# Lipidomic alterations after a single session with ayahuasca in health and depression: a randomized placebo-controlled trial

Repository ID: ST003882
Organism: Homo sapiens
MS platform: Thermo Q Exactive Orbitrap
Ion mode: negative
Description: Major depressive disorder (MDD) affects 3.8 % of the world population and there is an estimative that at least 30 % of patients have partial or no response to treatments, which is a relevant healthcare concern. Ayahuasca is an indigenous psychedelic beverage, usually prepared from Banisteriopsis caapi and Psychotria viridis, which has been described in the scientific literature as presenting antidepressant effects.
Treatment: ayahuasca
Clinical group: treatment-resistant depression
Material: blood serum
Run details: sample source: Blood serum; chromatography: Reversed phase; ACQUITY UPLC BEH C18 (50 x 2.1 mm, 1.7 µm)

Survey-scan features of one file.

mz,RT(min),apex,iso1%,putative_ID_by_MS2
751.5689,11.28,1.1e7,59,
928.5997,11.28,2.2e6,79,
137.0275,11.28,8.6e5,-,
986.5992,11.28,8.4e5,61,
198.0522,11.28,7.2e5,-,
799.5531,11.28,7.1e5,65,
858.6174,11.28,6.3e5,59,
776.6157,11.29,4.6e7,39,
901.5858,11.29,2.5e6,75,
755.5706,11.29,1.1e6,-,
716.5882,11.29,1.0e6,61,
895.6375,11.29,9.6e5,70,
979.6039,11.29,9.6e5,61,
841.5903,11.29,7.1e5,-,
761.5981,11.30,2.1e6,65,
927.6322,11.32,2.5e6,-,
619.6395,11.32,7.9e5,38,
778.6173,11.33,4.2e6,-,
804.6471,11.33,1.4e6,-,
722.5135,11.33,7.0e5,48,
842.5924,11.33,5.8e5,-,
849.6316,11.33,5.8e5,-,
865.6066,11.34,1.3e6,76,
857.6144,11.34,1.1e6,-,
775.6132,11.35,7.2e7,-,
715.5856,11.35,1.8e6,-,
781.5915,11.35,1.8e6,29,
538.9987,11.35,8.6e5,-,
850.6327,11.35,6.1e5,-,
754.5700,11.36,2.8e6,-,
829.5851,11.36,2.4e6,62,
803.6444,11.36,2.3e6,-,
806.6176,11.36,6.7e5,-,
633.6552,11.38,7.7e5,61,
805.6482,11.39,6.4e5,-,
661.6872,11.40,6.6e5,56,
675.7023,11.45,6.1e5,52,
393.2679,11.47,8.6e5,-,
421.2995,11.58,1.1e6,-,
381.2625,11.67,5.6e5,-,
445.2442,11.70,5.8e5,-,
401.2183,11.77,6.3e5,-,
199.0977,11.79,8.0e5,-,
373.1869,11.79,7.6e5,-,
369.3010,11.79,7.0e5,-,
431.2286,11.79,6.5e5,-,
475.2550,11.80,5.5e5,-,
359.1714,11.82,7.8e5,-,
359.2077,11.82,6.1e5,-,
241.1446,11.85,6.0e5,-,
171.1391,11.89,2.8e6,-,
199.1704,11.90,2.2e6,-,C12H23O2-
259.1552,11.90,6.6e5,-,
457.2448,11.90,6.2e5,-,
329.1607,11.91,7.6e5,-,
271.2281,11.91,6.4e5,-,
243.1238,11.93,8.2e5,-,
213.1861,11.95,1.4e6,22,
387.2027,11.95,6.3e5,-,
253.2174,11.95,5.9e5,-,
333.1556,11.96,5.9e5,-,
459.2603,11.97,5.9e5,-,
381.3375,11.98,1.0e6,34,
331.1763,11.98,5.9e5,-,
283.2643,11.99,2.2e7,18,
255.2330,11.99,1.7e7,18,
299.2592,11.99,3.6e6,23,
297.2435,11.99,2.4e6,22,
293.1760,11.99,1.9e6,-,
337.2361,11.99,1.5e6,-,C18H34NaO4-
299.1498,11.99,8.3e5,-,
684.5980,11.99,6.4e5,-,
227.1654,11.99,5.7e5,-,
311.2956,11.99,5.5e5,-,
227.2017,12.01,3.3e6,-,C14H27O2-
281.2487,12.01,1.1e6,-,
185.1547,12.01,9.1e5,-,
315.1451,12.01,8.9e5,-,
185.0819,12.01,8.3e5,-,
113.0609,12.01,6.0e5,-,
155.0714,12.02,8.0e5,-,
417.2124,12.03,1.2e6,-,
389.1821,12.03,6.2e5,-,
465.4311,12.03,5.9e5,-,
201.1133,12.04,8.3e5,-,
186.1136,12.04,5.6e5,-,
213.1497,12.05,1.9e6,-,
201.0769,12.05,5.9e5,-,
257.1032,12.05,5.9e5,-,
141.0170,12.07,3.8e7,-,
259.1188,12.07,6.5e5,-,
317.1969,12.07,5.6e5,-,
423.3845,12.08,7.9e5,-,
283.1916,12.08,6.7e5,-,
365.2671,12.09,1.9e6,-,
339.2903,12.09,1.2e6,-,
317.1605,12.09,1.0e6,-,
241.1083,12.09,9.4e5,-,
273.1345,12.09,9.0e5,-,
683.5949,12.10,1.1e6,-,
269.2124,12.11,9.8e5,-,C16H29O3-
226.1450,12.14,5.8e5,-,
143.0713,12.15,7.9e5,-,
217.1081,12.15,7.2e5,-,
339.3267,12.15,5.9e5,-,
239.1289,12.15,5.5e5,-,
209.9491,12.16,1.3e6,-,
660.5537,12.16,9.5e5,-,
341.1960,12.16,6.3e5,-,
331.1399,12.17,6.4e5,-,
413.2209,12.19,6.0e5,-,
171.1027,12.20,1.5e6,-,C9H15O3-
325.3113,12.20,5.8e5,-,
241.2174,12.21,2.9e6,-,
269.2488,12.21,1.8e6,-,
215.0925,12.22,1.1e6,-,
257.1396,12.22,7.9e5,-,
327.2540,12.22,6.6e5,-,
115.0765,12.23,1.3e6,-,
144.0454,12.24,6.5e5,-,
207.0122,12.26,1.9e6,-,
415.2339,12.26,7.5e5,-,
357.1920,12.26,6.3e5,-,
405.2677,12.27,7.2e5,-,
228.2049,12.28,6.2e5,-,
375.2027,12.32,5.7e5,-,
141.0169,12.34,3.3e7,-,
271.1189,12.35,7.2e5,-,
345.1556,12.35,6.1e5,-,
407.1868,12.36,1.3e6,-,
313.1650,12.36,1.2e6,-,
298.1566,12.36,1.1e6,-,
403.1972,12.36,6.0e5,-,
285.2073,12.38,6.8e5,-,
297.2799,12.39,6.8e5,-,
301.1656,12.39,5.7e5,-,
139.0071,12.40,1.6e6,-,C3H7O4S-
393.1712,12.40,1.3e6,-,
243.1602,12.40,6.3e5,-,
242.1762,12.41,5.7e5,-,
126.9872,12.44,6.0e5,-,
185.1183,12.44,5.6e5,-,
185.0278,12.46,2.0e6,-,C8H9O3S-
129.0558,12.49,1.1e6,-,C6H9O3-
158.9754,12.53,5.4e6,-,
340.2032,12.53,1.9e6,15,
327.1803,12.53,1.0e6,-,
311.1687,12.54,1.8e7,-,C17H27O3S-
325.1843,12.54,1.8e7,-,C18H29O3S-
124.9914,12.54,1.4e7,-,
112.9857,12.54,5.8e6,-,C2F3O2-
265.1481,12.54,2.7e6,-,
775.6135,12.54,1.5e6,61,
159.9756,12.54,6.8e5,-,
209.9491,12.56,1.6e6,-,
279.0393,12.57,1.0e6,-,
379.1550,12.57,6.2e5,-,
297.1530,12.65,6.9e6,-,
312.1722,12.65,3.0e6,-,
661.5481,12.65,6.1e5,-,
339.1998,12.66,8.7e6,-,
421.2029,12.66,7.3e5,32,
115.9208,12.74,3.5e6,-,
326.1877,12.74,3.3e6,-,
659.5504,12.74,1.8e6,-,
686.5692,12.74,1.8e6,46,
775.6132,12.74,1.3e6,64,
116.9286,12.74,8.9e5,-,
670.5741,12.74,5.6e5,-,
124.9914,12.76,1.1e7,-,
497.1674,12.84,5.9e5,-,
239.0962,12.87,1.1e6,-,
483.3100,12.88,1.3e6,-,
100.9337,12.88,9.4e5,-,
129.0194,12.88,7.4e5,-,
260.9463,12.88,7.2e5,-,
204.0000,12.88,6.7e5,-,
365.1373,12.88,5.9e5,-,
778.5865,12.88,5.8e5,-,
451.2108,12.88,5.6e5,-,
248.0800,12.94,6.6e5,45,
209.9491,12.96,3.6e7,11,
225.9267,12.96,1.8e6,-,
510.3286,12.96,8.4e5,37,
230.9147,12.96,6.8e5,-,
182.9301,12.97,3.0e6,14,
485.3065,12.97,6.3e5,-,
198.9077,12.99,8.4e5,-,
134.8947,12.99,5.8e5,-,
353.1374,12.99,5.7e5,-,
171.8887,13.00,6.1e5,-,
170.9112,13.02,6.3e5,-,
513.3022,13.03,1.3e6,38,
540.3215,13.03,1.2e6,44,
195.9331,13.03,1.1e6,-,
273.0983,13.03,7.5e5,-,
188.0354,13.05,6.1e5,-,
168.9142,13.07,8.8e5,-,
202.9969,13.08,9.6e5,-,
441.2631,13.13,1.3e7,26,
